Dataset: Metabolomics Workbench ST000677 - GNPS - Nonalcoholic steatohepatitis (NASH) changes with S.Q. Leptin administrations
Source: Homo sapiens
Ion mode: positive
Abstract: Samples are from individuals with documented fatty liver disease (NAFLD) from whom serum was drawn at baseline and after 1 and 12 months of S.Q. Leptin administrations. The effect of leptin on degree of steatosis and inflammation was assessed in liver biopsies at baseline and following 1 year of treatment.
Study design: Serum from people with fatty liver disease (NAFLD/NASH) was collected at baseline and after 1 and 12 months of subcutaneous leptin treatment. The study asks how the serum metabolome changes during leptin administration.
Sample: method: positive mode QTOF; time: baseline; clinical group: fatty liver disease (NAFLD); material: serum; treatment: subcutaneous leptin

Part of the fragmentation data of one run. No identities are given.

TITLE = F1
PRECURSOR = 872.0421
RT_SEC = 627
       m/e  Intensity
---------------------
  259.2143          8
  263.2339          7
  264.2658         12
  265.2670          8
  266.2725          8
  313.2680          7
  549.4869         10
  550.4787          7
  550.5045         14
  551.5129         15
  573.4870         31
  574.4949         23
  575.4971        100
  576.5005         25
  576.5206          7
  576.5396          6
  577.5040         12
  577.5302         24
  589.5174         17
  598.4823          7
  598.5089         18
  599.5065         83
  600.4993         17
  601.5115         44
  613.6028          5
  616.6202         11
  784.5381          6
  784.5777         14
  784.6409         13
  853.8924         11
  854.7243         27
  854.7522         11
  855.7351         12
  855.7741          8
  868.9335          8
  869.9885          9
//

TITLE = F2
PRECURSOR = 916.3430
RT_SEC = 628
       m/e  Intensity
---------------------
  610.8752         11
  611.8802         74
  612.8871         69
  613.8933         36
  614.8956          5
  913.4138          2
  916.3420        100
//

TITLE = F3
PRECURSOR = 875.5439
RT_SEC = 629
       m/e  Intensity
---------------------
  239.2365          2
  263.2368          5
  264.2387          2
  265.2535          2
  313.2744          5
  314.2773          2
  339.2906          3
  551.5027          7
  552.5090         11
  573.4866          5
  574.4921          8
  575.5042         66
  576.5078         87
  577.5193         69
  578.5224         89
  579.5359          5
  580.5383          7
  601.5200         71
  602.5233        100
  603.5366          7
  604.5380         12
  840.7531          7
  857.7595          2
  858.7643         28
  872.9887          4
//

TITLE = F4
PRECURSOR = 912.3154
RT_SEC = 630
       m/e  Intensity
---------------------
  264.2698          2
  287.2390          2
  327.2970          1
  339.2871          1
  565.5232          2
  575.5111          1
  577.5183          2
  589.5325          1
  591.5324         19
  599.5090          3
  601.5197          3
  603.5364          3
  605.5511          1
  606.8342          1
  606.8640          1
  607.8532         17
  608.8622         21
  609.8627         23
  610.8737         13
  611.5070          1
  611.8790          9
  612.8916          6
  613.5204          4
  613.8948          1
  614.6313          3
  614.9125          1
  615.5407          1
  625.5200          4
  627.5383          3
  639.5380          2
  883.7791          1
  894.8679         28
  895.7623          4
  895.8137          2
  909.4034          1
  912.3198        100
//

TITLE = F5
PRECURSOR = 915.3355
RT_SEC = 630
       m/e  Intensity
---------------------
  609.8689          3
  610.8749         30
  611.8819         33
  612.8872         20
  613.8920          8
  614.8937          1
  634.6523          1
  896.8821          2
  897.8845          1
  915.3370        100
//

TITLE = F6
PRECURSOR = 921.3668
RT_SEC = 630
       m/e  Intensity
---------------------
  102.1277          5
  577.5270         11
  578.5386          5
  610.8959          5
  612.8929          5
  613.8962         18
  614.8986         58
  615.8998        100
  616.9026         92
  633.8632          7
//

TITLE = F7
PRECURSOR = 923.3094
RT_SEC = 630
       m/e  Intensity
---------------------
  577.5148          1
  577.5399          1
  578.5359          1
  623.5268          1
  634.8606          1
  634.8856          1
  923.3124        100
//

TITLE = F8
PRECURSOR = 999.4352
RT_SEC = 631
       m/e  Intensity
---------------------
   88.1093         25
   88.1225          5
   89.1178         23
  102.1300         34
  116.1397          6
  116.1496          9
  372.1027         21
  677.5814         14
  874.7571         24
  894.8769         96
  905.7653         88
  931.7607         24
  999.4300        100
//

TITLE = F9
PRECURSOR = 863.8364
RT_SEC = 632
       m/e  Intensity
---------------------
  263.2354          2
  549.4822          3
  550.4921          4
  552.5065          3
  561.4885          4
  562.4905          7
  563.5041         58
  564.5070         93
  565.5186         25
  566.5228         45
  575.5042         26
  576.5071         50
  577.5200         35
  578.5223         67
  589.5195         54
  590.5230        100
  591.5334          8
  592.5375         16
  603.5346         14
  604.5391         32
  846.7632         11
  861.0329          5
//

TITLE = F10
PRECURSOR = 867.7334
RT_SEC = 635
       m/e  Intensity
---------------------
   59.0636          4
  239.2324          3
  549.4905         15
  549.5135          3
  551.5038        100
  552.5052          3
  568.5274          3
  575.7003          5
  575.7350          3
  577.5176         59
  579.1153          6
  579.5186         14
  579.5464         14
  580.5497          8
  581.0728          4
  584.5175          4
  584.5490          3
  585.5349         12
  593.5418          5
  594.5253          4
  605.5432          9
  850.7992          4
//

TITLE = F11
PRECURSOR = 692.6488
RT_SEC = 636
       m/e  Intensity
---------------------
  147.1167          3
  161.1310          2
  369.3525         48
  370.3555        100
  371.3593         64
  675.5922          2
//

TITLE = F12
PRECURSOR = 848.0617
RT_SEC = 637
       m/e  Intensity
---------------------
  184.0744         30
  338.2664         16
  547.4658         21
  547.5128          5
  548.4700         87
  548.5073          5
  549.4637         31
  549.4993         76
  550.4829        100
  550.5052         54
  552.5027         11
  565.5051          5
  565.5336         21
  573.5248         59
  574.4904         93
  575.4844         27
  575.5129         87
  576.4929         77
  577.5134         21
  591.5259         11
  602.5026         11
  602.5315         25
  602.5546         11
  603.5095         16
  760.5952         36
  830.7305         81
  830.8362         26
//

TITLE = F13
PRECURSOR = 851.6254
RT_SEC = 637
       m/e  Intensity
---------------------
  239.2376          2
  549.4889          4
  550.4922          7
  551.5038         51
  552.5071         72
  577.5194         76
  578.5229        100
  579.5342          3
  580.5378          5
  606.5535          2
  834.7645          4
  849.0695          2
//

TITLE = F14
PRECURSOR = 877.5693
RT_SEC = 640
       m/e  Intensity
---------------------
  265.2519          3
  575.5029         19
  576.5059         30
  577.5176         80
  578.5206        100
  579.5327         17
  580.5364         27
  603.5336         58
  604.5373         89
  605.5461          3
  606.5516          4
  860.7782          9
  875.0012          3
//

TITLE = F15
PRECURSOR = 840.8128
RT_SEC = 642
       m/e  Intensity
---------------------
  537.4794          4
  538.4942         12
  539.4919         16
  551.4973         14
  552.5046         46
  553.5084         43
  565.5165         23
  566.5200         86
  567.5251        100
  579.5387          3
  580.5344         13
  581.5459         13
//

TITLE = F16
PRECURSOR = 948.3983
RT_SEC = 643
       m/e  Intensity
---------------------
   88.1114          2
  102.1294          2
  577.5140          1
  578.5316          1
  601.5464          1
  611.8626          1
  611.8830          4
  611.8967          1
  612.8799          9
  613.8845          3
  614.8873          1
  643.9385         16
  643.9708          2
  644.9349         13
  645.9441          5
  645.9850          2
  646.9741          1
  945.8785          1
  948.3976        100
//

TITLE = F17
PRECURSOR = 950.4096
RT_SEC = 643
       m/e  Intensity
---------------------
  611.9576          1
  612.8802          2
  613.8891         20
  614.8761          1
  614.9026          1
  644.9402          4
  645.9471         41
  646.9489          2
  950.4039        100
//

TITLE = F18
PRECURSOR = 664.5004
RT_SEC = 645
       m/e  Intensity
---------------------
  175.1467          3
  233.2277          3
  287.2708          2
  367.3294          4
  367.3510          4
  369.3537        100
  495.2694         13
  496.2546         15
  552.3289         15
  607.3965          3
  608.3701          5
  608.3996         24
  629.5226          3
  647.5364          3
  664.4932          8
//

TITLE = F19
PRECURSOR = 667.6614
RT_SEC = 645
       m/e  Intensity
---------------------
  135.1164          2
  147.1166          3
  161.1323          4
  243.2097          3
  369.3509         78
  370.3545        100
//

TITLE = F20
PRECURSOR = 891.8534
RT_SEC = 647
       m/e  Intensity
---------------------
  576.5073          4
  577.5184         23
  578.5219         39
  589.5182         11
  590.5200         24
  591.5338         52
  592.5394        100
  593.5506          9
  594.5535         19
  603.5339         24
  604.5383         50
  605.5575          4
  606.5540         10
  617.5511         20
  618.5524         50
  620.5739          2
  874.8007          6
//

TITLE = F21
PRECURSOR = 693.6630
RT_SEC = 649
       m/e  Intensity
---------------------
  147.1167          2
  161.1320          2
  369.3523         76
  370.3556        100
//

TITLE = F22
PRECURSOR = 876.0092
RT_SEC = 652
       m/e  Intensity
---------------------
  575.5013         52
  576.5057         96
  577.5156         58
  578.5233         73
  601.5164         42
  602.5193        100
  603.5304          8
  604.5358          9
  840.7491          3
  858.7687         17
//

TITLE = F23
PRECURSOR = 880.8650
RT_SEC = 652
       m/e  Intensity
---------------------
  551.5025         25
  552.5094          2
  577.5181         17
  578.5228         56
  579.5278         75
  580.5388         56
  581.5418         56
  605.5485         17
  606.5547         57
  607.5601        100
  863.7991          4
  878.0141          2
//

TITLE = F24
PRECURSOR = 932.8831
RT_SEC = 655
       m/e  Intensity
---------------------
  575.4975          4
  577.5138          3
  601.5147          3
  602.5225          7
  603.5324         78
  604.5361          8
  605.5439         11
  606.5482          5
  607.5562          6
  608.5659          3
  609.5740          3
  629.5455          5
  630.5541         13
  631.5573         39
  632.5660         16
  633.5781        100
  634.5840          9
  635.5900         28
  658.5817          3
  659.5895          7
  915.8282         11
//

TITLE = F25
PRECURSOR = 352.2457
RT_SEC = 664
       m/e  Intensity
---------------------
   74.0979        100
  352.2494         38
//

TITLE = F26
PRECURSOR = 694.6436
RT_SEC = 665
       m/e  Intensity
---------------------
  369.3514         52
  370.3635          3
  371.3651          3
  415.2754          2
  579.5357        100
  694.6401         18
//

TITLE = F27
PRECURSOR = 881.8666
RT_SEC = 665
       m/e  Intensity
---------------------
  551.5026          6
  552.5084         10
  579.5338         56
  580.5392        100
  599.5035          4
  607.5662         33
  608.5706         78
  625.5183          3
//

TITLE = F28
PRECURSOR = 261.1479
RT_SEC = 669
       m/e  Intensity
---------------------
   80.9460          7
   88.1159         28
   98.9740        100
  139.9986         39
  149.1371          9
  201.0688         31
  201.0848         84
  202.0737         42
//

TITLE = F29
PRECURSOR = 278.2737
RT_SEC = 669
       m/e  Intensity
---------------------
   98.9752         24
  121.0298          4
  149.0227        100
  158.0117         64
  205.0852         18
  218.0305          6
  218.0439          2
  218.0738         10
  260.1657          4
  261.1353          3
//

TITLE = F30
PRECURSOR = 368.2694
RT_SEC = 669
       m/e  Intensity
---------------------
   88.0748          3
   88.1125        100
   89.1151         37
   90.1202          7
  199.9571          3
  199.9706          2
  281.1136          2
  302.1372          5
  307.9424          2
  323.3119         11
  351.2406          2
  368.2675         57
//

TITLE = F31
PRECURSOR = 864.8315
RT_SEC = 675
       m/e  Intensity
---------------------
  549.4854          4
  551.5036          4
  563.5419         21
  565.5546         73
  577.5186         25
  579.5336          4
  591.5704        100
  593.5841         13
  593.6122          3
  605.5491          3
  619.6005          5
  621.6173          3
  647.6331          3
  782.5759          3
  847.7538          2
  847.8196         19
//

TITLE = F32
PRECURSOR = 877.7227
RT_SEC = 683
       m/e  Intensity
---------------------
  575.5034          2
  576.5105          5
  577.5173         53
  578.5216        100
  579.5327          3
  580.5326          5
  603.5351         28
  604.5380         65
  860.7796          6
//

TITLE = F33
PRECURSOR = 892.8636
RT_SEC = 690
       m/e  Intensity
---------------------
  323.0949          1
  549.4814          3
  551.4996          1
  563.5338          3
  565.5642          2
  575.3798          2
  577.5245          6
  591.5718         13
  593.3683          1
  593.5858         40
  605.5464          5
  607.5825          1
  619.6021         50
  621.6197         13
  633.6089          1
  647.6342          9
  649.6542          2
  810.6261          2
  815.6219          1
  827.6588          9
  834.6004          1
  857.7033         11
  875.7162          3
  875.8398         12
  892.8596        100
//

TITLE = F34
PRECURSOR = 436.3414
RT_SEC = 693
       m/e  Intensity
---------------------
   71.0891          2
   88.1118          2
  113.0597          1
  113.1315          2
  149.0222         44
  167.0324         10
  217.0534          1
  235.0631          1
  261.0424          6
  261.1464          2
  279.1619          8
  377.1297         15
  391.2834         58
  395.1078          1
  401.3440          1
  419.3184          3
  436.3417        100
//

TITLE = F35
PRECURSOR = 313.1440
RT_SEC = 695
       m/e  Intensity
---------------------
   91.0546         71
  105.0265          6
  149.0224        100
  187.0300          3
  205.0842         27
  226.9852          5
  239.0702          3
  244.9454          3
  245.2235          2
  255.1127          3
  269.0299         10
  269.0430          3
  281.2405          2
  296.2025          3
  313.1422         42
//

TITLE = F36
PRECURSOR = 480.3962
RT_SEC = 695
       m/e  Intensity
---------------------
   88.1127         85
   89.1159         25
   90.1194          3
  167.9933         18
  372.9830          4
  462.2481         12
  463.3975          6
  480.3954        100
//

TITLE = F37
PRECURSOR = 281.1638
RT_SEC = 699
       m/e  Intensity
---------------------
  121.0280          3
  122.0320          3
  123.0341          3
  149.0230         55
  150.0265         81
  151.0282        100
  205.0852          3
  206.0889          7
  207.0919         17
  281.1651         23
//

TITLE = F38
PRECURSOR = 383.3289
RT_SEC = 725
       m/e  Intensity
---------------------
  301.1411        100
  383.3277         68
//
